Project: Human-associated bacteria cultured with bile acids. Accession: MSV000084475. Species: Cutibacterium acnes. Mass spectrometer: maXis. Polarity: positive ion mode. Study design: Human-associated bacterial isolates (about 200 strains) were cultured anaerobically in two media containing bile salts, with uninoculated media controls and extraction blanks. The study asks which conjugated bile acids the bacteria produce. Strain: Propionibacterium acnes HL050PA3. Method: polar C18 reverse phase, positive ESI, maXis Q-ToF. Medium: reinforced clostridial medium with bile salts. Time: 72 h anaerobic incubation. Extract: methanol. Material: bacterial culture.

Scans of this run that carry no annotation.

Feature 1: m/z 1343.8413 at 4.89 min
>25%: 431.2761, 839.5643, 840.5685. <25%: 432.2819, 449.2891, 841.5729, 842.5695.

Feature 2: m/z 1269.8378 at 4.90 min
>25%: 861.5490, 862.5515. <25%: 453.2618, 454.2649, 841.5445, 843.5461, 856.5286, 857.5356, 863.5493, 864.5519, 879.5524.

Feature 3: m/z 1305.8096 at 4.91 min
>25%: 489.2351, 490.2385, 491.2363, 897.5231. <25%: 431.2783, 492.2314, 839.5579, 840.5639, 861.5452, 862.5570, 893.4841, 898.5262, 899.5270, 900.5250.

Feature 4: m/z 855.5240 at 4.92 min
>25%: 447.2475, 465.2519, 855.5269. <25%: 187.0758, 226.9490, 355.2638, 431.2829, 448.2500, 453.2589, 457.7536, 466.2570, 467.2457, 483.2587, 484.2758.

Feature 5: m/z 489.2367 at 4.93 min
>25%: 80.9466, 429.2362, 431.2796, 447.2434, 453.2556, 465.2545. <25%: 319.2382, 393.2127, 411.2307, 430.2321, 448.2434, 454.2616, 456.7481, 483.2634.

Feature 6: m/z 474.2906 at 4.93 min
>25%: 355.2657, 431.2793, 432.2774, 447.2402, 465.2505. <25%: 90.9763, 356.2681, 357.2728, 417.2395, 429.2466, 437.2472, 448.2576, 449.2899, 466.2545.

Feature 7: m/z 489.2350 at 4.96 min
>25%: 431.2735, 447.2397, 453.2574, 465.2550, 466.2590, 483.2643. <25%: 80.9462, 125.0987, 355.2557, 373.1248, 433.2418, 456.2445, 464.0322, 489.2298.

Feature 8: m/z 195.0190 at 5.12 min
>25%: 107.0487, 135.0425. <25%: 95.0475, 101.9477, 103.0522, 105.0751, 107.0063, 108.0538, 128.0299, 131.9508, 132.9275, 144.9431, 149.0388, 153.0641.

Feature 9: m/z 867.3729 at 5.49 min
>25%: 453.1670, 454.1718. <25%: 230.1151, 437.1982, 439.2224, 448.8451, 455.1650, 456.1674, 531.7209, 613.1405, 681.8181, 763.0052, 788.8542, 806.9449.

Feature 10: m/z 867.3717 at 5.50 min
>25%: 453.1682, 454.1696. <25%: 226.9518, 437.2078, 444.8494, 455.1731, 456.1575, 456.1945, 489.8756, 690.9752, 698.8456, 825.9401, 864.0049.

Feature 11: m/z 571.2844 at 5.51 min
>25%: 437.1939. <25%: 152.1187, 165.1067, 183.0380, 232.9644, 275.1217, 362.1203, 421.2563, 438.1953, 438.7980, 499.0286, 502.9303, 509.2278, 521.7374.

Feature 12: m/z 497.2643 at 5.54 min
>25%: 83.0603, 90.9726, 437.1942. <25%: 83.1177, 98.9749, 143.0063, 161.0266, 168.9358, 187.0698, 231.0145, 291.0977, 300.8941, 375.0413, 438.1949.

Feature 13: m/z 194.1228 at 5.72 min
>25%: 135.0443. <25%: 84.9575, 98.0584, 107.0479, 108.0493, 108.9871, 111.0836, 114.0526, 121.0632, 133.0171, 136.0493, 155.9717, 176.0724, 190.9933.

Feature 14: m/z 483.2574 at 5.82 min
>25%: 437.2656. <25%: 90.9750, 140.0567, 236.8500, 241.0766, 321.8738, 322.1646, 342.8891, 358.9472, 377.0074, 378.9270, 396.9685, 437.2103, 455.2556.

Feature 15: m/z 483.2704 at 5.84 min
>25%: 437.2635. <25%: 153.0662, 203.1035, 220.9323, 230.9146, 275.0878, 338.9254, 415.2154, 419.2426, 426.1788, 438.2672, 439.2609, 450.2537, 455.2846.

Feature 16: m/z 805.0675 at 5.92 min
>25%: 415.2821. <25%: 357.2794, 416.2857, 417.2884, 433.2928, 434.2974, 608.4196, 608.9216.

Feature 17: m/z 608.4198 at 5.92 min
>25%: 357.2793, 358.2826. <25%: 339.2659, 359.2837, 394.2630, 403.2665, 403.7692, 412.2719, 431.2455, 432.2530, 449.2594, 450.2596, 467.2683, 468.2743.

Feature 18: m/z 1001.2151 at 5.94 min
>25%: 608.4188, 608.9214, 609.4227. <25%: 357.2805, 358.2751, 375.2890, 599.4138, 599.9177, 609.9255, 610.4185, 804.5692, 805.5645, 823.5328, 824.5430.

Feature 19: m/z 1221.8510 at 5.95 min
>25%: 437.2637, 829.5563, 830.5589. <25%: 357.2823, 438.2651, 455.2734, 823.5360, 824.5455, 825.5454, 826.5410, 827.5349, 828.5394, 831.5636.

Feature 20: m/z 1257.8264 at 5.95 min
>25%: 473.2407, 475.2378. <25%: 437.2651, 474.2444, 476.2381, 829.5587, 865.5373, 866.5364.

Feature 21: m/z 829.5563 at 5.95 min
>25%: 437.1938, 437.2640, 438.2646. <25%: 357.2770, 415.2857, 416.2851, 435.1661, 438.1972, 439.2073, 439.2707, 441.2426, 757.5251, 826.5400, 829.5598.

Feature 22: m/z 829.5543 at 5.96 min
>25%: 437.1949, 437.2661, 438.2661, 829.5600. <25%: 415.2817, 438.1941, 439.1982, 439.2712, 627.3906, 636.8803, 757.5162, 825.5463, 826.5308, 827.5372.

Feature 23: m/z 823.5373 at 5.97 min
>25%: 431.2463, 437.2606, 449.2573, 823.5407. <25%: 303.1186, 415.2706, 432.2707, 433.2517, 437.1940, 450.2648, 467.2838, 468.2628, 609.3771, 627.8812.

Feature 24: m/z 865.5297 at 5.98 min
>25%: 437.2619, 473.2376, 475.2351. <25%: 82.9433, 168.1096, 203.0983, 356.8453, 474.2451, 475.1633, 476.2380, 477.2450, 573.2432, 611.2350, 749.3858.

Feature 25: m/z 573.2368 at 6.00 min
>25%: 437.2628, 505.2504. <25%: 178.0624, 197.0748, 304.9109, 413.1956, 415.2739, 419.2343, 438.2581, 450.2827, 468.2689, 523.3451, 527.2606, 565.5215.

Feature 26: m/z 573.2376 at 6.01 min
>25%: 416.2896, 437.2604, 438.2687, 505.2480. <25%: 120.9855, 124.9342, 155.0794, 158.9634, 324.1723, 381.2044, 450.2707, 461.1669, 468.2567, 538.3043.

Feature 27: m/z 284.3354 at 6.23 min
>25%: 284.3330. <25%: 80.9457, 91.0564, 95.0854, 98.9746, 107.0512, 133.0631, 165.1276, 177.1583, 213.1660, 226.1023, 243.1316, 250.1525, 261.1438.

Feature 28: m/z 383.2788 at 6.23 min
>25%: 383.2741. <25%: 121.0646, 185.1320, 269.1548, 279.0991, 284.2652, 300.8690, 322.1995, 327.1979, 381.2464.

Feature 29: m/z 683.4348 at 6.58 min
>25%: 683.4351. <25%: 82.9438, 120.9884, 185.8892, 213.0146, 299.0629, 318.8569, 345.2446, 355.0727, 359.0162, 425.2120, 521.7728, 568.7076, 628.6838.

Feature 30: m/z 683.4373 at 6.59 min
>25%: 683.4343. <25%: 226.9560, 243.1227, 264.0942, 264.8770, 270.8655, 304.9226, 328.8913, 341.0681, 359.0232, 478.9789, 556.8754, 586.1398, 681.4894.
